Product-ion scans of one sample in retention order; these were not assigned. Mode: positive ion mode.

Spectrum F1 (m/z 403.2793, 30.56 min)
104.9924	1
137.0184	24
329.2423	100
403.2805	13

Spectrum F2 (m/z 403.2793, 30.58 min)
104.9685	2
136.9242	21
207.1677	1
255.1064	2
329.2795	100
330.2991	10
345.2776	2
347.2523	1
385.3077	13
386.3445	3

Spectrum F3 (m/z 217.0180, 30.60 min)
115.0655	14
133.1438	8
155.0736	100
156.1028	11
157.1325	60
158.0463	8
159.0956	7
173.1397	82
175.2004	10
199.1286	74

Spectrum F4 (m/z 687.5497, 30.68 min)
329.2531	100
381.3310	43
403.3368	14
430.2844	2
431.2383	1
432.2856	1
433.1471	1
613.5765	1
669.5253	2
670.7386	1

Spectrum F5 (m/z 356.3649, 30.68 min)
266.9984	23
267.9996	60
268.9955	41
285.0092	50
286.0099	91
287.0060	60
295.2993	100
316.8611	24
326.8553	18
338.3408	79

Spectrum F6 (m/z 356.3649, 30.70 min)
215.0836	6
230.1436	9
267.0993	16
268.0092	30
269.0081	11
270.1047	9
295.3087	64
311.3340	9
338.3040	100
339.2951	18

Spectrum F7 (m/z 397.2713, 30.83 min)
109.1008	44
110.1045	28
123.1159	42
141.0883	28
302.1918	30
323.2234	60
338.2007	100
354.3727	81
355.3762	63
379.2319	27

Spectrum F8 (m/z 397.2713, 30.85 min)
150.9235	19
209.0043	22
309.2594	19
323.2895	43
337.3098	22
338.1841	61
341.4193	25
354.8546	39
379.3192	100
380.3093	34

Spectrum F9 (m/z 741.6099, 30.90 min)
311.3445	14
405.1655	23
431.1611	85
457.1645	50
681.5143	100
682.4170	14
683.5734	22
703.5840	35
706.5930	16
723.6992	43

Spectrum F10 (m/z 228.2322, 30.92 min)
127.1100	16
128.1301	44
129.0905	14
169.0154	17
170.1132	14
182.1308	11
186.1836	20
192.0871	24
210.2054	100
212.2293	15

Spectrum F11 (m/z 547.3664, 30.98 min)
263.0910	28
459.5121	12
462.4234	23
487.4687	33
489.3618	34
503.3853	30
511.6065	18
529.5282	100
530.5180	47
531.3873	12

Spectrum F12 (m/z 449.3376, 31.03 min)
221.1707	8
291.2432	9
375.3090	8
389.3077	23
391.4312	8
405.4625	7
431.4160	100
432.3681	32
433.2205	10
440.4756	8

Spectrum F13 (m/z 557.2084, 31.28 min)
183.0713	12
340.0930	12
472.2790	8
497.4081	2
499.1670	2
537.5917	1
538.7735	3
540.1092	100
540.7654	1
548.8811	1

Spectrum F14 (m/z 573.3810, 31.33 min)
282.0707	16
319.1956	16
353.2923	24
451.3850	17
513.3894	25
514.3627	15
515.3577	33
554.9665	27
555.5800	100
556.4935	54

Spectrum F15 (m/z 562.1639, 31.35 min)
361.3009	31
421.3599	27
461.3376	10
501.4369	11
502.4060	10
516.4664	26
517.3671	100
543.7341	35
544.4003	78
545.5394	11

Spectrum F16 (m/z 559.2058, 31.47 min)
275.1353	11
342.0143	12
485.2707	10
499.1834	45
500.3675	27
501.3425	11
514.7490	15
540.6070	29
541.5798	100
542.2913	90

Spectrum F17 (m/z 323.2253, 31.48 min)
95.0852	2
109.1007	2
111.0804	1
123.1167	2
234.2862	1
305.2829	1
323.2253	100

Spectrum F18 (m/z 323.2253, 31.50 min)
123.1284	7
137.1262	11
151.1198	7
165.1360	8
239.2792	9
253.3113	8
277.3337	16
287.2859	12
305.2729	100
306.2758	13

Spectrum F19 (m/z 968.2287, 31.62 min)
329.3339	3
340.0589	15
593.6210	6
594.2419	100
612.2196	30
635.7283	3
661.4689	9
883.4678	3
950.6797	3
951.3624	4

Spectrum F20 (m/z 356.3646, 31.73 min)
90.0440	14
177.1165	9
281.1965	10
282.3003	11
298.2124	19
310.2253	20
321.2077	10
328.3139	16
338.2804	100
339.2191	41

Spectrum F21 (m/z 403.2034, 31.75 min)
217.1079	2
283.3496	3
329.2481	7
343.2898	4
347.1697	100
348.2565	14
361.2473	3
367.2556	2
385.4035	18
386.3419	6

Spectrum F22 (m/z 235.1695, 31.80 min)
108.9991	17
116.9913	17
131.0413	46
157.1240	49
164.9908	30
175.0663	32
179.0593	100
193.0256	96
199.1752	20
217.0661	99

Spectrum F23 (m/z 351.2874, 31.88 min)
139.0449	11
179.0927	12
207.1270	11
253.1085	8
291.1834	10
293.2441	8
309.2212	9
315.3543	8
333.3091	100
334.3300	15

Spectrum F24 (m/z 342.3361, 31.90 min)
86.0805	2
254.2083	2
270.2964	4
282.1455	2
286.2485	2
296.3633	3
312.9344	2
315.3601	15
324.3641	100
325.3088	13

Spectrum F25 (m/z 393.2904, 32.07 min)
113.0754	29
114.0783	26
148.9387	88
149.9708	80
150.9573	47
280.1519	64
281.1410	100
335.3814	29
375.2946	52
376.2593	21

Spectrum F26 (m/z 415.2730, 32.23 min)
171.0051	2
172.0088	2
189.0159	4
190.0191	3
191.0191	1
301.1407	12
302.1443	30
303.1468	14
415.2720	100

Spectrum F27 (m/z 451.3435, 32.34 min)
167.0585	6
333.1806	13
335.0605	6
367.1223	8
369.3632	8
391.2238	16
393.3227	9
405.4206	13
433.3407	100
434.3656	17

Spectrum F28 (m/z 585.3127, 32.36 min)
195.0294	29
226.9833	16
475.4217	19
500.0524	17
501.1968	17
525.3143	22
542.3666	23
567.5405	100
568.5063	69
577.1285	15

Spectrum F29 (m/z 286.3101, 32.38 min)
157.1586	1
160.9956	2
177.1669	3
213.1339	1
223.0269	1
228.1305	1
245.2871	1
268.2781	15
269.2161	16
286.3082	100

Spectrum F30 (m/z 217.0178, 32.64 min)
93.1305	7
110.9987	20
129.0238	7
154.9786	100
156.9430	96
157.9872	17
159.0128	10
173.0695	81
189.0217	9
199.0672	59

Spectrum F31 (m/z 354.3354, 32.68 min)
88.0852	43
103.0006	89
175.1686	48
191.1836	7
266.1877	9
267.0201	21
318.3818	7
326.3838	63
336.3164	100
337.3123	37

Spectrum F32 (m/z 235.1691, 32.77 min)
151.0802	11
165.0375	15
177.1753	10
179.0251	70
189.1115	20
192.9964	44
193.9734	13
207.1239	17
217.1032	100
218.1452	11

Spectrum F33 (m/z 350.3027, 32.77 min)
123.9082	5
128.9530	12
160.1418	5
173.2189	4
206.9761	5
261.2110	4
320.2921	92
322.3394	7
350.3066	100

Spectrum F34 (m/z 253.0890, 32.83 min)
138.1707	10
168.9905	12
174.9333	10
193.0096	46
195.0960	25
196.1179	16
210.9370	56
217.1803	13
235.1576	100
236.2025	16

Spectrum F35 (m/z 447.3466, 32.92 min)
85.1039	15
141.0151	56
289.0646	59
307.1850	31
387.4036	12
391.2703	23
429.3409	70
430.3724	12
431.0700	56
447.3519	100

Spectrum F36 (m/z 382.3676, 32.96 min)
297.1391	1
322.1751	1
323.3288	4
337.3933	1
340.3910	2
346.7658	2
354.3702	100
364.3378	16
365.3120	6
382.3712	26

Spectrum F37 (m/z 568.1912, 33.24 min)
371.1754	39
483.2749	4
505.6870	4
507.4188	7
518.3604	8
519.2101	100
523.5813	5
549.7737	8
550.6147	15
551.4036	20

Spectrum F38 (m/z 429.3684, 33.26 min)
311.2919	21
318.9061	76
341.0557	100
342.0620	30
343.9632	7
359.0942	7
371.0303	22
401.9052	8
411.4159	30
412.4464	14

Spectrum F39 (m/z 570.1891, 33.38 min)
372.3677	19
373.2018	22
485.0476	29
495.3922	18
509.4256	72
521.1539	100
526.6295	9
551.3379	14
552.3746	60
553.3588	59

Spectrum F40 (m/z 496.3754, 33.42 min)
183.9880	2
411.1466	3
414.2428	1
436.4756	2
438.2896	3
453.3933	10
476.3680	2
477.4853	2
478.3848	100
479.2896	15

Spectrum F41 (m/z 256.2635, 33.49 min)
88.0503	20
158.0096	12
173.2072	10
196.0641	16
197.0826	25
201.0728	46
212.0003	10
213.8766	21
238.2069	84
239.1505	100

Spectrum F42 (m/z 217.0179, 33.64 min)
128.9889	16
130.0214	9
147.1340	11
155.0510	78
157.0787	85
157.9623	12
172.1612	6
173.1312	100
175.2143	14
199.1140	78

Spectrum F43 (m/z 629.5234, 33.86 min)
128.9532	2
431.3372	30
461.3330	3
475.3982	12
487.4054	3
517.3970	40
518.4031	4
543.4621	12
616.4583	2
629.5174	100

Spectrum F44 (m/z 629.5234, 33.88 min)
431.3911	18
461.4077	5
475.4855	9
476.5675	8
487.5356	5
517.4458	100
518.4429	46
543.5435	13
544.5792	5
612.5775	6

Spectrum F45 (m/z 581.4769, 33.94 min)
185.0642	17
469.3480	100
470.4533	14
479.2475	3
521.3812	3
525.2621	4
538.8502	4
563.5054	7
564.4736	7
581.4786	16

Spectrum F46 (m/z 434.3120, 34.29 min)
320.9763	30
322.8816	73
324.9073	16
350.0470	15
374.1515	15
376.2476	19
378.2959	12
415.5102	13
416.9989	76
434.3147	100

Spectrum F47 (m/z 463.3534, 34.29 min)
104.1051	37
128.9534	100
184.0734	73
230.0019	35
340.2365	34
342.7310	44

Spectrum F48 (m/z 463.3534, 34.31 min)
193.0689	8
321.3172	6
341.3498	7
403.4478	21
405.3478	7
420.2693	6
427.4760	11
445.3951	100
446.2253	30
463.3580	82

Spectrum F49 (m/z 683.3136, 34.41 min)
341.1024	4
355.2498	4
429.2441	19
597.9918	4
622.9500	6
623.6959	6
641.0242	3
648.9486	3
665.4291	21
666.3315	100

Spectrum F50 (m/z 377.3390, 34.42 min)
109.1017	3
109.9944	2
115.1239	2
128.9536	17
206.9761	4
233.0265	2
234.9221	3
327.2995	2
336.8985	3
377.3391	100

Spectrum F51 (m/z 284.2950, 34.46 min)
200.0700	17
209.1363	20
211.1455	19
225.1160	17
229.1741	17
241.1559	17
249.0888	31
256.2754	15
266.2259	100
267.3019	94

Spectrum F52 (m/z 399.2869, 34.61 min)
199.0140	12
219.2061	5
255.2763	14
273.2853	7
299.1697	100
325.2733	7
337.4096	46
339.3232	13
357.1051	5
381.3109	70

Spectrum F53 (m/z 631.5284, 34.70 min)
431.3366	4
432.3397	11
433.3428	7
476.4024	7
477.4057	4
518.4003	17
519.4030	20
544.4644	3
545.4687	5
631.5287	100

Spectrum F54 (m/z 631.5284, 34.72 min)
432.3514	16
433.3703	13
476.4760	6
489.5023	5
517.4346	10
518.4278	64
519.3951	100
520.4037	6
544.5051	8
545.4918	15

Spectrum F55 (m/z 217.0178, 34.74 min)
83.0166	8
111.0783	6
129.0483	9
155.0567	66
157.0662	61
157.9893	8
173.0479	83
175.1641	17
189.1648	17
199.0877	100

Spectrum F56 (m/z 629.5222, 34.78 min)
363.2744	2
431.3369	21
461.3350	3
475.3999	8
487.3994	3
500.4068	1
517.3976	41
543.4617	8
614.5001	2
629.5231	100

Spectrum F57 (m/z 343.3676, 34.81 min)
150.0438	69
188.0240	100
222.8047	94
231.0255	78
340.0408	93

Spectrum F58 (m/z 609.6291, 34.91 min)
128.9534	6
149.0440	5
184.0735	9
221.0845	16
281.0505	12
285.0089	5
299.0626	7
355.0695	100
400.9828	6
415.0367	7

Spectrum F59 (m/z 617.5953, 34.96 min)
320.2410	100
505.5628	4
527.3746	3
531.6591	3
533.2600	3
557.4693	4
558.5898	5
559.5639	3
599.6241	13
600.6035	7

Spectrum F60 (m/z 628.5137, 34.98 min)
364.3167	4
431.3990	22
461.3956	5
475.4631	7
487.4612	8
500.4883	2
517.4647	100
542.5284	4
543.5219	15
599.5770	2

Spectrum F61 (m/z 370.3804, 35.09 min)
124.0971	3
194.9683	4
284.9808	3
288.8944	3
329.0190	12
334.3753	10
335.3416	7
352.3380	100
353.2916	16
355.0560	33

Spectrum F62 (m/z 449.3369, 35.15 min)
123.1467	10
364.8602	7
389.4756	9
390.0956	8
391.4189	17
404.6934	6
417.4172	5
431.4647	100
432.4010	15
433.3740	9

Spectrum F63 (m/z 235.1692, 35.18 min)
112.9934	13
123.1073	12
128.8849	9
175.1073	17
177.0931	10
179.1141	61
180.0863	17
189.2369	17
193.0101	60
217.0677	100

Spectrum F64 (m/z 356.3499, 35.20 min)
184.1854	6
212.1816	9
240.2348	4
266.8856	7
268.0559	17
287.0128	5
300.2903	6
328.1838	7
338.3185	92
339.2887	100

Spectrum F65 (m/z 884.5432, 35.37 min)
283.2114	100
572.4091	24
624.6672	18
764.6592	18
765.5712	20
797.6389	63
799.4391	19
842.5547	17
866.5176	40
867.5636	43

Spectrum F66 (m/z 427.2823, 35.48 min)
128.9985	17
185.1145	11
269.1054	100
287.2481	30
297.2612	7
315.2388	31
367.2863	10
382.6957	7
409.3780	48
410.3409	32

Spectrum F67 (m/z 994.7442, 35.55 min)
277.2332	61
278.1731	47
295.2144	54
296.1317	58
352.2829	41
628.5072	100
629.5817	76
646.5057	61
647.5272	64
977.6909	39

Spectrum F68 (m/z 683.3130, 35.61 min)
281.0831	3
355.1083	11
429.0521	36
547.3589	3
563.6558	3
609.4979	3
623.6152	6
665.4353	19
666.3831	100
674.5923	3

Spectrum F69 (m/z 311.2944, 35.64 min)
137.0562	6
151.1023	7
213.2083	7
227.1354	13
237.1634	11
251.2088	8
255.2825	8
275.2378	20
293.2578	100
294.2321	16

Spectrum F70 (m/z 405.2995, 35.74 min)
85.0931	26
141.0575	53
148.9297	84
247.0958	100
261.0503	48
275.1742	39
289.0864	82
307.1995	28
387.3916	97
388.3328	25

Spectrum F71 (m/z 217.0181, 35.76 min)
83.0318	10
114.0210	9
119.0049	10
128.9901	14
129.9932	14
155.0873	61
157.0971	36
173.1134	80
174.9770	9
199.0636	100

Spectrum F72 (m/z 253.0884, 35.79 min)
59.0375	8
128.9037	13
168.9988	21
175.1857	11
193.0714	35
195.0341	28
196.1566	10
207.1310	13
210.9449	61
235.1884	100

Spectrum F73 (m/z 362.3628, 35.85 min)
167.0943	17
173.0602	17
280.9006	28
285.1949	21
303.0408	16
307.2745	59
313.2971	23
327.1954	35
345.2709	100
346.2820	15

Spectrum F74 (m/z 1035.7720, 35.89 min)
669.6810	52
857.0327	44
879.2088	100
934.4866	44
941.4479	49
950.5010	48
951.4924	72
972.3630	45
990.3564	46
1007.3424	78

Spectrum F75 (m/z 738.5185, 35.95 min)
124.9998	2
184.0735	100
185.0770	26
186.0776	10

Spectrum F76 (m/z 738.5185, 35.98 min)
183.9742	100
184.9744	21
185.9120	11
437.2933	2
567.2157	2
597.5482	2
640.6720	3
641.6456	2
653.4125	4
720.8781	6

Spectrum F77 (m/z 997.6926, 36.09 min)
685.5416	100
686.5285	34
687.3332	4
857.6917	3
911.5706	4
912.6812	24
923.6519	5
961.6664	4
979.8723	6
988.5632	3

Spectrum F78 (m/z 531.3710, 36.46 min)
413.3148	13
445.7900	14
447.2563	17
471.4295	20
472.9481	16
475.2973	25
486.3652	43
488.4222	35
513.4996	100
514.4833	24

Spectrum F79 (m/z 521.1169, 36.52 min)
223.0121	47
281.0744	51
297.0385	42
299.0485	32
461.0978	35
476.4090	50
502.7882	25
503.4376	100
504.4158	42
512.9558	19

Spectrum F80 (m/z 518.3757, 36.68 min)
305.1306	1
361.1925	64
417.2552	100
473.3173	48

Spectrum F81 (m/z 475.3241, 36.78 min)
306.1329	4
307.1367	4
361.1935	11
362.1966	65
363.1992	100
376.2594	2
417.2508	2
418.2589	25
419.2619	99
475.3246	25

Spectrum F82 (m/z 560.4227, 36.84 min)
473.4285	12
475.1125	7
499.4436	75
500.4313	13
501.2752	6
517.4155	100
518.4420	11
542.4619	32
543.5271	23
551.7167	7

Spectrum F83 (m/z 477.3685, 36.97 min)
319.7044	8
391.9336	8
417.3450	9
420.3754	33
421.3363	37
431.4923	9
441.4979	8
459.4186	100
460.2561	20
461.3395	8

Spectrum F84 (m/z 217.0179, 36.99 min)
111.0436	17
121.1074	14
129.0580	8
155.0616	92
157.0867	53
158.0103	26
173.0870	93
175.0970	7
199.1726	100
200.1877	8

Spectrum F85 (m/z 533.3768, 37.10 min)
380.4601	32
402.3312	7
449.0034	11
471.4319	8
473.4585	86
474.4113	10
475.5164	17
516.5555	100
524.7825	19
525.4896	9

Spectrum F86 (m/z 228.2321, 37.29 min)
100.0744	22
128.1065	35
155.1283	20
169.1257	28
183.1319	22
185.2133	17
186.1967	23
193.1035	58
210.2003	88
211.0435	100

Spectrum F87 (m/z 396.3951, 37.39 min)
208.0156	11
310.9844	22
337.1397	18
338.3708	37
340.2949	8
350.3649	16
351.4007	8
355.3699	9
378.3670	100
379.2862	46

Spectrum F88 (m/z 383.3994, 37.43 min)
153.1612	8
237.2296	8
253.2512	7
267.2630	13
285.3251	38
301.2605	9
322.3046	9
323.3251	45
365.3277	100
366.3364	29

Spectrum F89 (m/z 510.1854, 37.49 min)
237.0803	14
238.0995	5
239.0505	12
313.2219	3
450.5059	2
460.2252	6
461.1794	100
491.5148	4
492.5374	7
493.5028	6

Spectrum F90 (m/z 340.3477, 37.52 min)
136.0698	3
242.2998	3
267.3180	3
270.3344	3
284.3167	5
298.3029	3
304.2997	6
305.3502	46
322.3766	8
323.3698	100

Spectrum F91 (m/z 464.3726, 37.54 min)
382.2014	2
404.4681	2
418.3346	6
419.2761	100
421.2236	1
446.3558	6
447.3345	19
464.3679	12

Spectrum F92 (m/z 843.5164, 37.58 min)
339.3233	3
361.3548	2
407.2875	10
459.2845	32
487.4162	2
504.6613	3
505.2736	100
658.7421	2
758.5699	1
825.6294	11

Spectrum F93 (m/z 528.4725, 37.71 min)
409.4940	21
427.4552	20
443.0568	22
468.3441	27
470.5355	23
471.2296	23
483.6629	45
484.8702	24
510.4344	99
511.4686	100

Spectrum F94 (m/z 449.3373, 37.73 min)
375.4417	14
389.3001	13
393.4317	8
403.4349	9
404.3763	7
413.3616	12
417.4663	10
431.4513	100
432.4487	11
433.2701	11

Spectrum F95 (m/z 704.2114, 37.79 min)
371.3184	45
431.0332	29
445.1570	39
447.2074	100
619.2409	41
643.7639	50
660.1589	38
669.1666	78
685.5631	31
686.5986	84

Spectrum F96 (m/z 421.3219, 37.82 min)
126.9999	67
128.0742	48
261.1400	19
275.2511	33
276.1870	56
277.2311	84
294.1563	17
337.1086	17
376.3524	44
403.3195	100

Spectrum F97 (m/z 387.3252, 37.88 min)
173.0854	12
201.1238	100
202.1251	10
313.2425	3
327.1544	7
329.2952	3
343.3369	4
352.3671	13
369.3040	17
370.2978	36

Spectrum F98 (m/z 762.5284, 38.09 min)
183.9399	100
280.9583	5
283.0747	6
357.0644	5
507.1154	6
522.4779	6
523.3400	9
577.6788	14
740.6664	5
744.6486	12

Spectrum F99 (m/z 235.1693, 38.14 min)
135.0646	9
151.0730	18
167.1366	12
177.0568	16
179.1350	67
189.1298	21
192.8647	72
207.2158	10
217.1084	100
218.0704	14

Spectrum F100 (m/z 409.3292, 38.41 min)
123.0453	8
151.0898	7
297.1381	8
324.8060	16
343.3925	20
349.2777	21
353.2714	8
373.3474	17
391.3668	100
392.3903	9

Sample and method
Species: Homo sapiens
Instrument: LTQ Orbitrap Velos
Study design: Human Calu-3 2B4 lung cells were mock-treated or infected with MERS-CoV variants (icMERS, RFP-reporter, and deletion mutants delta16, delta35, delta4b) and sampled over a time course. Lipid extracts were analysed to study the host lipidome response to infection.
Material: Calu-3 2B4 cells
Method: lipidomics, positive mode
Time: 0 hours
Treatment: MERS-CoV expressing RFP infection
Project: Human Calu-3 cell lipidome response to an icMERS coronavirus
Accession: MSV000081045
